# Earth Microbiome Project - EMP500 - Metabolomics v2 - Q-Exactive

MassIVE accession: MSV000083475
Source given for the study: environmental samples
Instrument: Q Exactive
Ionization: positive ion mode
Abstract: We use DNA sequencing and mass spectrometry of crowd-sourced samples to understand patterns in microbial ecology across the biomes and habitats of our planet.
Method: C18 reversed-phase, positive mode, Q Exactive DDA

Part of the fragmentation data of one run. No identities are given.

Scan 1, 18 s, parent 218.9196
#1 82.9450 = 100
#2 90.9766 = 27
#3 84.9598 = 12
#4 180.9312 = 10
#5 172.9525 = 9
#6 80.9481 = 8
#7 179.8630 = 6

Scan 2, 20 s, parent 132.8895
#1 104.9078 = 100
#2 91.9034 = 79
#3 90.9031 = 13
#4 118.9675 = 12
#5 59.9546 = 12
#6 119.8949 = 12
#7 101.0251 = 9
#8 105.0036 = 8
#9 118.9912 = 7
#10 119.0356 = 6
#11 100.1180 = 5
#12 51.0490 = 4

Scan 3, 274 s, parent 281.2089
#1 281.2086 = 100
#2 221.1541 = 15
#3 57.0703 = 14
#4 95.0856 = 8
#5 82.9452 = 8
#6 135.1165 = 6
#7 244.2869 = 6
#8 110.8815 = 5
#9 198.0725 = 5
#10 58.0177 = 5

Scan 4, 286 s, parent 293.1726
#1 293.1727 = 100
#2 233.2659 = 4
#3 167.8652 = 4
#4 231.9507 = 4
#5 90.9767 = 4
#6 94.9811 = 4
#7 81.0700 = 4
#8 64.0392 = 3
#9 57.0704 = 3

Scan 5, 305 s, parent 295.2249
#1 295.2244 = 100
#2 57.0704 = 16
#3 277.2156 = 14
#4 179.1066 = 13
#5 95.0855 = 13
#6 81.0700 = 12
#7 93.0697 = 11
#8 121.1012 = 11
#9 67.0545 = 11
#10 109.1017 = 9
#11 135.0806 = 8
#12 262.8348 = 7
#13 105.0698 = 7
#14 133.1018 = 7
#15 90.9766 = 7
#16 240.8356 = 6
#17 69.0702 = 6
#18 255.0849 = 5

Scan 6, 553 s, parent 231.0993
#1 231.0994 = 100
#2 175.1117 = 11
#3 57.0704 = 7

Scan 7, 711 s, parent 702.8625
#1 226.9513 = 100
#2 158.9639 = 58
#3 90.9766 = 46
#4 362.9258 = 12
#5 294.9383 = 3
#6 430.9124 = 3
#7 229.8950 = 1
#8 189.8257 = 1
#9 273.9669 = 1
#10 217.8551 = 1

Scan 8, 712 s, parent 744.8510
#1 200.9519 = 100
#2 64.9777 = 51
#3 336.9252 = 33
#4 404.9144 = 6
#5 158.9640 = 6
#6 90.9765 = 5
#7 684.2689 = 4
#8 128.0408 = 4

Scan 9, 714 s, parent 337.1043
#1 64.9777 = 100
#2 337.1047 = 22
#3 200.9521 = 13
#4 90.9764 = 3
#5 325.9516 = 2
#6 143.9441 = 1

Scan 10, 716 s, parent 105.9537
#1 97.0076 = 100
#2 64.9276 = 58
#3 78.9972 = 12
#4 99.0033 = 10
#5 60.9869 = 5
#6 100.9988 = 2

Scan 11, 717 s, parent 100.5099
#1 59.9307 = 100
#2 89.0020 = 42
#3 98.0072 = 21
#4 57.9353 = 19
#5 72.9374 = 18
#6 90.9477 = 12
#7 75.9455 = 9
#8 93.9559 = 8
#9 59.0608 = 8
#10 58.9431 = 6
#11 88.0042 = 2
#12 72.0809 = 2
#13 55.0549 = 2
#14 98.9612 = 2
#15 58.9330 = 2
#16 95.9512 = 1
#17 60.0449 = 1
#18 77.9411 = 1

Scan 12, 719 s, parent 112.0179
#1 89.0019 = 100
#2 70.9421 = 84
#3 88.9523 = 66
#4 98.0072 = 49
#5 106.9628 = 20
#6 88.0043 = 7
#7 97.0095 = 3
#8 107.0124 = 2
#9 79.9965 = 2
#10 59.9306 = 1

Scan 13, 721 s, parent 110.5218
#1 87.0040 = 100
#2 88.0041 = 21
#3 77.9989 = 20
#4 97.0095 = 7
#5 96.0092 = 5
#6 90.9476 = 5
#7 72.9373 = 4
#8 108.9582 = 3
#9 99.0135 = 1

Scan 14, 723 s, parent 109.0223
#1 86.0065 = 100
#2 67.9352 = 78
#3 77.0013 = 11
#4 95.0116 = 9
#5 90.9477 = 5
#6 72.9374 = 5
#7 103.9559 = 4
#8 85.9455 = 4
#9 88.9523 = 3
#10 70.9421 = 3
#11 68.9430 = 3
#12 74.9979 = 2
#13 106.9632 = 2
#14 51.9406 = 1
#15 87.0040 = 1

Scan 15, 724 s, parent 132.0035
#1 72.9374 = 100
#2 90.9477 = 75
#3 113.9636 = 66
#4 122.0192 = 48
#5 88.0042 = 39
#6 62.9294 = 32
#7 97.0095 = 25
#8 121.9661 = 25
#9 99.0032 = 24
#10 90.9032 = 23
#11 108.9582 = 22
#12 89.0019 = 15
#13 98.0072 = 10
#14 115.9640 = 7
#15 73.0286 = 4
#16 108.9138 = 4
#17 100.0242 = 3
#18 117.9592 = 3
#19 126.9245 = 2
#20 103.9556 = 2
#21 116.9723 = 2
#22 104.0089 = 2
#23 100.0135 = 2
#24 106.0148 = 1
#25 78.9978 = 1
#26 60.0811 = 1
#27 118.0347 = 1
#28 132.0034 = 1

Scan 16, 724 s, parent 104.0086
#1 97.0076 = 100
#2 62.9295 = 49
#3 78.9972 = 13
#4 99.0032 = 7
#5 60.9869 = 5
#6 60.9582 = 1
#7 58.0656 = 1
